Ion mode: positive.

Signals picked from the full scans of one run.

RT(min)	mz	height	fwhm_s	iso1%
16.38	335.257	1.0e2	6	-
16.38	554.517	8.5e1	7	39
16.38	833.634	7.1e1	4	-
16.38	954.608	3.8e1	6	-
16.38	542.397	3.7e1	4	-
16.39	832.637	1.5e2	6	46
16.39	900.526	9.8e1	4	62
16.39	610.887	8.0e1	2	-
16.39	860.491	6.3e1	6	-
16.39	756.556	6.2e1	7	53
16.39	501.353	6.1e1	5	-
16.39	901.541	5.8e1	5	-
16.39	934.547	5.6e1	4	-
16.39	144.983	5.1e1	26	-
16.39	865.472	4.9e1	4	-
16.39	825.426	4.9e1	5	-
16.40	716.569	1.6e2	9	49
16.40	905.493	7.9e1	6	-
16.40	865.456	6.5e1	4	-
16.40	461.326	6.5e1	6	-
16.40	949.506	5.0e1	6	-
16.40	921.455	4.1e1	6	-
16.40	604.278	3.6e1	5	-
16.41	788.609	1.7e2	6	-
16.41	820.474	6.6e1	6	43
16.41	646.272	4.4e1	6	-
16.42	793.565	7.4e1	7	44
16.43	717.567	6.9e1	6	-
16.43	100.508	3.6e1	12	-
16.44	749.540	9.5e1	6	45
16.44	295.263	6.1e1	4	-
16.44	595.470	4.4e1	12	-
16.45	701.558	8.9e1	6	-
16.46	705.510	7.0e1	6	-
16.46	654.270	5.6e1	8	-
16.47	106.907	1.0e2	36	-
16.47	808.559	5.2e1	6	-
16.47	707.470	3.5e1	5	-
16.48	610.061	5.1e1	4	-
16.48	726.511	3.5e1	8	-
16.48	108.907	8.6e1	36	-
16.50	190.958	3.8e1	17	-
16.52	338.272	4.0e1	5	-
16.53	614.482	4.5e1	6	-
16.53	338.280	3.8e1	3	-
16.54	613.495	1.1e2	6	-
16.54	617.459	5.1e1	6	38
16.56	102.075	7.3e1	33	-
16.56	573.439	4.1e1	5	-
16.57	762.517	6.6e1	5	-
16.57	654.284	4.4e1	5	-
16.58	568.478	1.2e2	6	48
16.58	653.289	6.2e1	4	-
16.58	885.563	3.8e1	12	-
16.59	524.446	8.8e1	5	-
16.59	435.144	6.8e1	8	-
16.59	437.146	6.1e1	7	-
16.59	524.453	8.6e1	6	-
16.59	480.422	6.4e1	5	26
16.59	485.378	5.5e1	4	37
16.59	529.403	5.4e1	4	-
16.60	142.098	4.6e1	18	-
16.61	621.273	8.4e1	8	-
16.64	378.215	3.8e1	3	-
16.65	377.217	1.3e2	5	-
16.65	571.436	1.2e2	3	37
16.65	755.469	4.3e1	3	-
16.65	750.516	1.3e2	4	-
16.65	751.530	6.7e1	4	-
16.66	167.033	1.2e2	4	-
16.66	261.146	5.6e1	5	-
16.68	142.096	5.1e1	10	-
16.69	129.054	5.3e1	5	-
16.70	259.190	7.1e1	5	-
16.70	441.370	6.4e1	9	-
16.70	111.044	4.1e1	5	-
16.70	700.570	3.6e1	7	45
16.72	637.287	4.3e1	4	-
16.75	431.349	8.2e1	6	36
16.76	651.278	4.0e1	3	-
16.77	621.268	5.3e1	11	-
16.78	465.224	3.6e1	5	23
16.89	559.436	1.1e2	4	-
16.89	759.440	5.5e1	4	-
16.90	589.485	5.8e1	4	-
16.91	610.188	5.9e1	4	-
16.93	720.416	9.7e1	2	-
16.93	658.416	9.6e1	3	52
16.93	699.450	6.6e1	2	32
16.93	760.443	5.8e1	5	56
16.93	759.418	4.7e1	3	-
16.93	663.398	4.6e1	3	-
16.93	645.393	3.8e1	5	-
16.94	541.387	1.5e2	8	-
16.94	501.356	1.5e2	8	36
16.94	703.436	4.8e1	4	-
16.94	743.443	4.4e1	2	69
16.95	808.549	4.2e1	7	-
16.95	543.395	3.5e1	6	-
16.95	729.495	1.2e2	6	58
